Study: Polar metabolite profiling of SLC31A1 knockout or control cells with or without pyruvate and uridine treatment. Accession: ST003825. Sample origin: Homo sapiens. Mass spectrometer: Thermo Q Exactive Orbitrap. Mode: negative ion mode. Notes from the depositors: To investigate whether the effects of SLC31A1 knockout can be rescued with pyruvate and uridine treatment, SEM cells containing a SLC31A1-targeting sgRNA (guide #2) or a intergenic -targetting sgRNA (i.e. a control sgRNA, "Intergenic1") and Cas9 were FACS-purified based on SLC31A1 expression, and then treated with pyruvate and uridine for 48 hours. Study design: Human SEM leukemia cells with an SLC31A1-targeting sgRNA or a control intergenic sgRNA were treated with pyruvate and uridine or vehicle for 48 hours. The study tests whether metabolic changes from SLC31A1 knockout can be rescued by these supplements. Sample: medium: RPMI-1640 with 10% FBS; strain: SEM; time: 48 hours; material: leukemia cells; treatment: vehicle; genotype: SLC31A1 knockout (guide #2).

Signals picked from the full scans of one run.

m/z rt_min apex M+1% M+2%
272.041 10.55 8.2e4 - -
99.020 10.55 8.0e4 - -
88.988 10.58 1.2e6 - -
87.009 10.58 9.4e5 - -
602.988 10.58 2.5e5 - -
350.976 10.58 2.3e5 - -
197.996 10.58 2.3e5 - -
467.086 10.58 2.1e5 - -
197.009 10.58 2.0e5 - -
459.001 10.58 1.7e5 - -
397.965 10.58 1.6e5 - -
338.074 10.58 1.6e5 11 -
424.055 10.58 1.5e5 - -
364.052 10.58 1.3e5 - -
228.984 10.58 1.2e5 - -
154.995 10.58 1.1e5 - -
308.981 10.58 1.0e5 - -
249.042 10.58 1.0e5 - -
276.988 10.58 9.8e4 - -
565.106 10.58 8.5e4 - -
445.056 10.58 8.5e4 - -
328.938 10.58 8.3e4 - -
422.964 10.60 3.0e5 - -
422.947 10.60 1.0e5 - -
421.969 10.60 8.6e4 - -
135.024 10.60 1.6e6 - -
117.019 10.60 1.5e6 - -
437.019 10.60 1.2e6 18 7
135.071 10.60 8.6e5 - -
209.019 10.60 8.4e5 - -
247.046 10.60 6.4e5 - -
135.023 10.60 6.3e5 - -
157.012 10.60 4.5e5 - -
72.993 10.60 3.1e5 - -
438.982 10.60 2.5e5 - -
135.021 10.60 2.4e5 - -
266.088 10.60 1.7e5 - -
249.062 10.60 1.6e5 - -
531.084 10.60 1.5e5 - -
362.085 10.60 1.5e5 - -
198.061 10.60 9.4e4 - -
319.068 10.60 9.2e4 - -
536.960 10.60 9.1e4 - -
135.035 10.63 1.6e6 - -
217.036 10.63 1.4e6 - -
135.034 10.63 1.2e6 - -
261.025 10.63 6.7e5 15 -
228.997 10.63 5.7e5 - -
112.988 10.63 3.7e5 - -
135.038 10.63 2.9e5 - -
135.013 10.63 2.5e5 - -
207.093 10.63 1.4e5 - -
437.006 10.63 1.2e5 - -
634.048 10.63 9.7e4 - -
439.073 10.63 7.6e4 - -
422.977 10.65 2.1e5 - -
307.048 10.65 5.8e5 21 -
332.063 10.65 5.4e5 - -
291.036 10.65 2.0e5 - -
161.036 10.65 1.6e5 - -
154.003 10.65 1.5e5 - -
368.009 10.65 1.4e5 - -
114.020 10.65 1.4e5 - -
112.012 10.65 1.1e5 - -
262.057 10.65 9.8e4 - -
185.112 10.65 9.0e4 - -
466.090 10.65 8.3e4 - -
456.993 10.67 8.3e5 - -
380.037 10.67 5.1e5 26 -
257.982 10.67 3.6e5 - -
647.008 10.67 1.2e5 - -
88.988 10.68 1.4e6 - -
378.037 10.68 1.1e6 - -
311.062 10.68 1.0e6 13 5
134.989 10.68 7.2e5 - -
279.053 10.68 4.8e5 19 -
365.085 10.68 4.6e5 - -
273.025 10.68 4.4e5 - -
379.089 10.68 3.0e5 - -
207.006 10.68 2.7e5 - -
195.051 10.68 2.4e5 - -
452.993 10.68 1.8e5 - -
477.069 10.68 1.6e5 - -
200.998 10.68 1.6e5 - -
317.052 10.68 1.5e5 - -
135.043 10.68 1.5e5 - -
422.795 10.68 1.5e5 - -
105.758 10.68 1.4e5 - -
417.042 10.68 1.3e5 - -
497.056 10.68 1.3e5 - -
153.019 10.68 1.2e5 - -
201.041 10.68 1.2e5 - -
149.046 10.68 1.1e5 - -
237.062 10.68 9.4e4 - -
336.058 10.68 9.3e4 - -
394.079 10.68 8.6e4 - -
395.028 10.68 8.4e4 - -
101.004 10.68 8.0e4 - -
289.033 10.70 3.0e5 - -
534.969 10.70 1.8e5 - -
457.996 10.70 1.7e5 - -
146.018 10.70 1.5e5 - -
306.052 10.70 1.4e5 - -
84.009 10.70 1.3e5 - -
208.046 10.70 1.1e5 - -
352.042 10.70 1.1e5 - -
127.004 10.73 1.0e6 - -
362.042 10.73 6.4e5 - -
189.021 10.73 1.5e5 - -
137.024 10.73 1.4e5 - -
445.063 10.73 1.2e5 - -
366.088 10.73 1.1e5 - -
372.004 10.73 8.4e4 - -
227.202 10.73 8.1e4 - -
573.106 10.73 7.9e4 - -
154.994 10.73 7.7e4 - -
120.999 10.73 7.6e4 - -
282.020 10.75 2.1e5 - -
422.947 10.75 8.2e4 - -
88.988 10.75 1.3e6 - -
128.035 10.75 1.3e6 - -
363.069 10.75 1.2e6 16 -
112.988 10.75 3.8e5 - -
71.014 10.75 3.5e5 - -
129.031 10.75 1.5e5 - -
439.090 10.75 9.4e4 - -
206.935 10.75 8.2e4 - -
237.062 10.75 7.7e4 - -
257.982 10.78 5.5e5 - -
317.016 10.78 2.3e5 15 -
176.020 10.78 1.6e5 - -
134.047 10.78 1.5e5 - -
259.985 10.78 1.3e5 - -
146.046 10.78 1.2e5 - -
527.068 10.78 1.1e5 - -
263.475 10.78 1.1e5 - -
78.959 10.81 2.9e5 - -
135.056 10.81 1.9e5 - -
104.035 10.81 1.6e5 - -
111.020 10.81 1.5e5 - -
527.959 10.81 1.4e5 17 -
229.035 10.81 1.2e5 - -
571.091 10.81 1.2e5 32 -
139.004 10.81 9.5e4 - -
261.073 10.81 7.8e4 - -
578.961 10.83 1.9e5 - -
135.025 10.83 7.9e5 - -
505.989 10.83 2.9e5 10 -
323.029 10.83 1.9e5 - -
115.040 10.83 1.1e5 - -
353.009 10.83 9.5e4 - -
462.061 10.85 9.8e4 - -
291.084 10.86 3.5e5 - -
197.977 10.86 2.5e5 - -
153.990 10.86 2.2e5 - -
249.025 10.86 1.5e5 - -
145.051 10.86 1.2e5 - -
633.001 10.86 1.1e5 - -
171.030 10.86 1.0e5 - -
288.976 10.86 8.4e4 - -
465.089 10.86 8.0e4 - -
611.021 10.88 8.3e4 - -
309.047 10.88 8.4e5 - -
351.038 10.88 8.2e5 - -
335.074 10.88 6.2e5 - -
257.982 10.88 5.1e5 - -
254.991 10.88 2.7e5 - -
422.993 10.88 2.3e5 - -
350.042 10.88 2.2e5 - -
602.988 10.88 1.8e5 - -
395.028 10.88 1.6e5 - -
458.903 10.88 1.2e5 - -
179.020 10.88 1.2e5 - -
154.995 10.88 1.1e5 - -
171.103 10.88 1.1e5 - -
543.095 10.88 9.3e4 - -
153.946 10.88 9.2e4 - -
365.994 10.88 8.5e4 - -
234.062 10.88 7.9e4 - -
570.075 10.90 2.0e5 - -
461.058 10.91 5.2e5 - -
289.116 10.91 1.9e5 - -
221.030 10.91 1.4e5 - -
329.052 10.91 1.1e5 - -
201.041 10.91 9.7e4 - -
134.018 10.91 9.4e4 - -
123.056 10.91 9.3e4 - -
539.125 10.91 9.0e4 - -
175.036 10.93 1.6e6 6 -
88.988 10.93 1.4e6 - -
99.009 10.93 9.8e5 - -
112.988 10.93 4.4e5 - -
71.014 10.93 2.8e5 - -
477.069 10.93 1.7e5 - -
177.029 10.93 1.1e5 - -
150.002 10.93 9.9e4 - -
201.052 10.93 9.7e4 - -
268.039 10.93 8.9e4 - -
310.050 10.93 8.7e4 - -
88.040 10.93 8.4e4 - -
172.025 10.93 8.0e4 - -
115.040 10.93 7.7e4 - -
362.052 10.95 1.2e6 18 -
336.077 10.95 9.1e4 - -
106.996 10.96 1.6e6 - -
118.999 10.96 1.1e6 - -
275.041 10.96 6.3e5 - -
241.012 10.96 3.7e5 - -
281.052 10.96 2.9e5 - -
299.041 10.96 2.5e5 9 -
229.977 10.96 1.8e5 - -
153.990 10.96 1.8e5 - -
201.004 10.96 1.2e5 - -
114.020 10.96 1.2e5 - -
156.996 10.96 1.1e5 - -
135.014 10.96 1.1e5 - -
355.052 10.96 1.0e5 - -
115.076 10.96 9.3e4 - -
144.030 10.96 8.6e4 - -
453.035 10.96 7.9e4 - -
357.047 10.98 2.1e5 - -
319.044 10.98 2.0e5 - -
435.115 10.98 1.1e5 - -
177.041 10.98 9.9e4 - -
320.063 10.98 8.3e4 - -
129.056 10.98 7.7e4 - -
451.073 11.00 7.5e5 21 -
417.068 11.00 1.2e5 - -
89.024 11.01 1.2e6 - -
135.025 11.01 5.2e5 - -
310.989 11.01 9.8e4 - -
135.042 11.01 9.6e4 - -
112.999 11.01 8.8e4 - -
257.982 11.03 1.3e6 - -
396.961 11.03 8.2e5 - -
138.986 11.03 2.8e5 - -
197.977 11.03 2.7e5 - -
259.985 11.03 2.5e5 - -
422.038 11.03 2.0e5 - -
505.084 11.03 1.9e5 29 -
602.988 11.03 1.8e5 - -
557.082 11.03 1.8e5 24 -
307.989 11.03 1.7e5 - -
308.981 11.03 1.5e5 - -
172.958 11.03 1.2e5 - -
197.913 11.03 1.2e5 - -
276.987 11.03 1.1e5 - -
260.992 11.03 9.5e4 - -
205.035 11.03 9.2e4 - -
406.044 11.03 8.0e4 - -
319.068 11.03 7.8e4 - -
433.063 11.05 1.6e5 - -
197.996 11.06 2.5e5 - -
206.031 11.06 1.6e5 - -
239.004 11.06 9.9e4 - -
135.072 11.08 2.1e5 - -
479.105 11.08 1.6e5 31 -
285.073 11.08 1.5e5 - -
146.025 11.08 1.4e5 - -
165.067 11.08 8.9e4 - -
257.031 11.08 8.8e4 - -
105.019 11.11 1.5e6 - -
246.990 11.11 7.7e5 - -
343.031 11.11 4.2e5 - -
263.022 11.11 3.8e5 - -
303.084 11.11 3.5e5 - -
154.003 11.11 2.2e5 - -
245.994 11.11 2.1e5 - -
468.067 11.11 2.0e5 - -
368.978 11.11 1.9e5 - -
290.021 11.11 1.2e5 - -
295.031 11.11 1.1e5 - -
152.036 11.11 8.2e4 - -
291.017 11.13 4.4e5 16 -
365.018 11.13 1.3e5 13 -
149.009 11.14 8.5e5 - -
135.025 11.14 4.1e5 - -
262.025 11.14 1.2e5 - -
197.977 11.16 2.9e5 - -
257.982 11.16 2.9e5 - -
235.046 11.16 2.4e5 - -
153.990 11.16 2.3e5 - -
184.986 11.16 2.2e5 - -
541.085 11.16 1.4e5 26 -
610.037 11.16 1.2e5 - -
426.070 11.19 3.1e5 - -
265.057 11.19 3.0e5 18 -
291.053 11.19 2.2e5 - -
395.027 11.19 1.5e5 - -
525.054 11.19 1.3e5 - -
404.029 11.19 1.1e5 - -
264.073 11.21 7.6e4 - -
365.037 11.21 2.5e5 14 -
168.981 11.21 2.0e5 - -
127.999 11.21 1.6e5 - -
351.057 11.21 1.3e5 - -
153.946 11.21 1.0e5 - -
495.044 11.21 1.0e5 12 -
189.021 11.21 8.6e4 - -
483.044 11.23 3.6e5 20 -
112.988 11.24 3.2e5 - -
135.026 11.24 2.3e5 - -
241.036 11.24 1.1e5 - -
292.068 11.24 1.1e5 - -
482.047 11.24 1.0e5 - -
150.002 11.24 8.9e4 - -
286.029 11.24 8.4e4 - -
99.009 11.26 8.5e5 - -
197.996 11.26 2.8e5 - -
154.003 11.26 2.1e5 - -
78.959 11.26 1.4e5 - -
188.020 11.26 9.4e4 - -
153.019 11.26 8.0e4 - -
171.103 11.26 7.8e4 - -
411.079 11.26 7.6e4 - -
285.026 11.28 6.9e5 - -
279.036 11.29 1.5e6 13 -
305.052 11.29 4.2e5 - -
198.060 11.29 1.5e5 - -
112.004 11.29 8.1e4 - -
139.004 11.29 8.0e4 - -
523.074 11.29 7.9e4 - -
408.059 11.29 7.7e4 - -
128.035 11.31 1.2e6 - -
381.049 11.31 1.1e6 13 -
424.043 11.31 6.5e5 - -
337.022 11.31 4.3e5 7 -
193.036 11.31 3.8e5 - -
485.060 11.31 3.4e5 15 -
153.990 11.31 2.2e5 - -
417.052 11.31 1.9e5 - -
439.034 11.31 1.8e5 - -
177.030 11.31 1.3e5 - -
336.026 11.31 1.1e5 - -
497.060 11.31 1.0e5 - -
152.035 11.31 8.7e4 - -
134.025 11.31 7.7e4 - -
306.986 11.33 1.5e6 13 10
259.985 11.33 2.7e5 - -
643.120 11.33 8.0e4 - -
87.009 11.34 9.0e5 - -
380.053 11.34 2.8e5 - -
424.055 11.34 1.0e5 - -
158.010 11.34 8.4e4 - -
381.079 11.36 1.1e5 - -
301.021 11.37 3.1e5 12 -
233.011 11.37 2.3e5 - -
245.030 11.37 2.2e5 - -
345.059 11.37 1.8e5 - -
245.011 11.37 1.3e5 - -
120.999 11.37 9.3e4 - -
350.976 11.37 8.6e4 - -
232.015 11.37 8.1e4 - -
84.009 11.37 7.8e4 - -
283.067 11.37 7.6e4 - -
304.996 11.39 8.1e5 10 -
362.085 11.39 4.5e5 - -
441.051 11.39 3.9e5 - -
365.018 11.39 1.4e5 - -
306.016 11.39 1.0e6 - -
100.988 11.39 7.9e5 - -
426.058 11.39 5.2e5 - -
263.022 11.39 3.1e5 6 -
88.966 11.39 2.8e5 - -
254.991 11.39 1.8e5 - -
261.006 11.39 1.7e5 - -
338.967 11.39 1.6e5 - -
202.942 11.39 1.4e5 - -
161.026 11.39 1.4e5 - -
129.969 11.39 1.2e5 - -
443.014 11.39 1.1e5 - -
164.985 11.39 9.7e4 - -
151.051 11.39 9.4e4 - -
296.026 11.39 8.7e4 - -
531.033 11.39 8.5e4 44 -
307.030 11.39 8.2e4 - -
170.995 11.39 8.2e4 - -
323.007 11.39 7.8e4 - -
157.015 11.39 7.5e4 - -
322.971 11.41 3.4e5 8 -
439.023 11.41 9.5e4 - -
148.955 11.42 1.6e6 - -
298.917 11.42 1.3e6 10 10
340.982 11.42 2.6e5 - -
304.000 11.42 2.4e5 - -
320.995 11.42 1.3e5 - -
418.960 11.42 1.2e5 - -
149.954 11.42 8.0e4 - -
203.984 11.42 7.7e4 - -
128.968 11.44 6.6e5 - -
290.948 11.44 3.9e5 17 18
132.995 11.44 2.7e5 - -
364.053 11.44 2.5e5 - -
200.953 11.44 2.4e5 - -
204.980 11.44 1.9e5 - -
321.009 11.44 1.9e5 23 -
410.991 11.44 1.8e5 28 -
186.965 11.44 1.4e5 - -
201.041 11.44 1.3e5 - -
399.058 11.44 1.1e5 26 -
